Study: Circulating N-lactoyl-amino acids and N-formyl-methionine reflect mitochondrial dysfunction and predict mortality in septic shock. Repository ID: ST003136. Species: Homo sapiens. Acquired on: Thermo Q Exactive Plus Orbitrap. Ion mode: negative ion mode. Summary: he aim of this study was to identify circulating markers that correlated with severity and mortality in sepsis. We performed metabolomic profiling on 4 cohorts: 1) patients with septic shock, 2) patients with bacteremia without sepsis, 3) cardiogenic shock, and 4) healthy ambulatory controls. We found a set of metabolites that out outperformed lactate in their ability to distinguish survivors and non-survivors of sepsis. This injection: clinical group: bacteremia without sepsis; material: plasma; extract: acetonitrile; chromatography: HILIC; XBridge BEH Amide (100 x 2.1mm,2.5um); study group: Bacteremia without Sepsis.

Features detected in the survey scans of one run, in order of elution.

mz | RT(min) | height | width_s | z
500.279 | 3.79 | 4.7e5 | 6 | 1
230.997 | 3.79 | 4.5e5 | 5 | -
100.004 | 3.79 | 3.4e5 | 8 | -
113.024 | 3.79 | 2.7e5 | 14 | -
128.047 | 3.79 | 2.6e5 | 7 | -
305.055 | 3.79 | 2.6e5 | 7 | -
363.038 | 3.79 | 2.3e5 | 6 | 2
232.088 | 3.79 | 2.0e5 | 6 | -
278.027 | 3.79 | 1.6e5 | 6 | -
337.058 | 3.79 | 1.4e5 | 6 | -
262.014 | 3.79 | 1.4e5 | 7 | -
243.160 | 3.79 | 1.4e5 | 7 | -
406.975 | 3.79 | 1.3e5 | 6 | -
727.082 | 3.79 | 1.3e5 | 6 | -
345.156 | 3.79 | 1.2e5 | 8 | -
297.028 | 3.79 | 1.2e5 | 6 | -
479.229 | 3.79 | 1.1e5 | 10 | -
93.035 | 3.79 | 1.0e5 | 6 | -
230.023 | 3.79 | 1.0e5 | 7 | -
248.064 | 3.79 | 9.0e4 | 12 | -
150.056 | 3.79 | 8.2e4 | 10 | -
88.041 | 3.79 | 7.8e4 | 30 | -
171.103 | 3.79 | 7.1e4 | 49 | -
151.040 | 3.79 | 6.2e4 | 11 | -
91.051 | 3.79 | 6.2e4 | 29 | -
248.971 | 3.81 | 7.4e5 | 6 | -
224.028 | 3.81 | 6.8e5 | 7 | -
232.976 | 3.81 | 3.3e5 | 6 | -
178.999 | 3.81 | 1.8e5 | 12 | -
236.103 | 3.81 | 1.7e5 | 6 | -
303.002 | 3.81 | 1.6e5 | 10 | -
312.074 | 3.81 | 1.5e5 | 10 | -
412.040 | 3.81 | 1.5e5 | 5 | -
305.034 | 3.81 | 1.3e5 | 5 | -
293.032 | 3.81 | 1.2e5 | 5 | -
217.108 | 3.81 | 1.2e5 | 5 | -
325.166 | 3.81 | 1.0e5 | 6 | -
143.131 | 3.81 | 9.9e4 | 6 | -
462.286 | 3.81 | 8.2e4 | 10 | -
130.087 | 3.81 | 8.0e4 | 11 | -
102.064 | 3.81 | 7.5e4 | 21 | -
118.041 | 3.81 | 6.9e4 | 22 | -
327.163 | 3.81 | 6.6e4 | 5 | -
96.960 | 3.81 | 5.9e4 | 24 | -
92.931 | 3.81 | 5.9e4 | 15 | -
118.970 | 3.81 | 5.5e4 | 36 | -
124.040 | 3.81 | 4.6e4 | 26 | -
112.896 | 3.81 | 3.7e4 | 11 | -
195.811 | 3.83 | 7.6e5 | 6 | -
328.070 | 3.83 | 2.9e5 | 6 | 2
386.037 | 3.83 | 2.4e5 | 7 | 2
312.909 | 3.83 | 2.3e5 | 9 | -
100.023 | 3.83 | 1.9e5 | 6 | -
175.025 | 3.83 | 1.8e5 | 14 | -
229.049 | 3.83 | 1.5e5 | 10 | -
219.078 | 3.83 | 1.4e5 | 5 | -
242.044 | 3.83 | 1.4e5 | 9 | -
597.365 | 3.83 | 1.3e5 | 7 | -
147.047 | 3.83 | 1.3e5 | 10 | -
623.344 | 3.83 | 1.2e5 | 6 | -
226.024 | 3.83 | 1.1e5 | 6 | -
157.027 | 3.83 | 1.1e5 | 7 | -
235.069 | 3.83 | 1.0e5 | 5 | -
314.906 | 3.83 | 9.0e4 | 7 | -
144.013 | 3.83 | 9.0e4 | 5 | -
348.033 | 3.83 | 8.7e4 | 11 | -
251.095 | 3.83 | 8.6e4 | 5 | -
197.046 | 3.83 | 8.5e4 | 7 | -
561.071 | 3.83 | 8.3e4 | 5 | -
291.084 | 3.83 | 6.4e4 | 9 | -
144.103 | 3.83 | 6.1e4 | 6 | -
132.946 | 3.83 | 5.3e4 | 26 | -
177.041 | 3.83 | 5.3e4 | 13 | -
159.024 | 3.83 | 5.3e4 | 6 | -
135.895 | 3.85 | 6.1e5 | 14 | -
334.660 | 3.85 | 5.6e5 | 5 | 2
210.932 | 3.85 | 4.1e5 | 7 | -
267.124 | 3.85 | 3.8e5 | 6 | -
160.936 | 3.85 | 3.1e5 | 6 | -
132.900 | 3.85 | 2.6e5 | 13 | -
737.104 | 3.85 | 2.5e5 | 7 | 1
657.147 | 3.85 | 2.3e5 | 11 | 1
181.072 | 3.85 | 2.0e5 | 9 | -
280.032 | 3.85 | 2.0e5 | 6 | -
262.039 | 3.85 | 1.8e5 | 9 | -
345.165 | 3.85 | 1.8e5 | 9 | 2
121.051 | 3.85 | 1.4e5 | 7 | -
234.931 | 3.85 | 1.2e5 | 11 | -
387.035 | 3.85 | 1.2e5 | 6 | -
461.073 | 3.85 | 9.8e4 | 5 | -
159.939 | 3.85 | 9.7e4 | 5 | -
209.934 | 3.85 | 8.8e4 | 9 | -
239.129 | 3.85 | 8.0e4 | 9 | -
399.196 | 3.85 | 7.9e4 | 5 | -
231.045 | 3.85 | 6.0e4 | 5 | -
179.056 | 3.85 | 5.4e4 | 7 | -
343.140 | 3.85 | 5.2e4 | 9 | -
172.958 | 3.85 | 5.2e4 | 14 | -
153.869 | 3.85 | 5.2e4 | 10 | -
154.062 | 3.85 | 4.3e4 | 16 | -
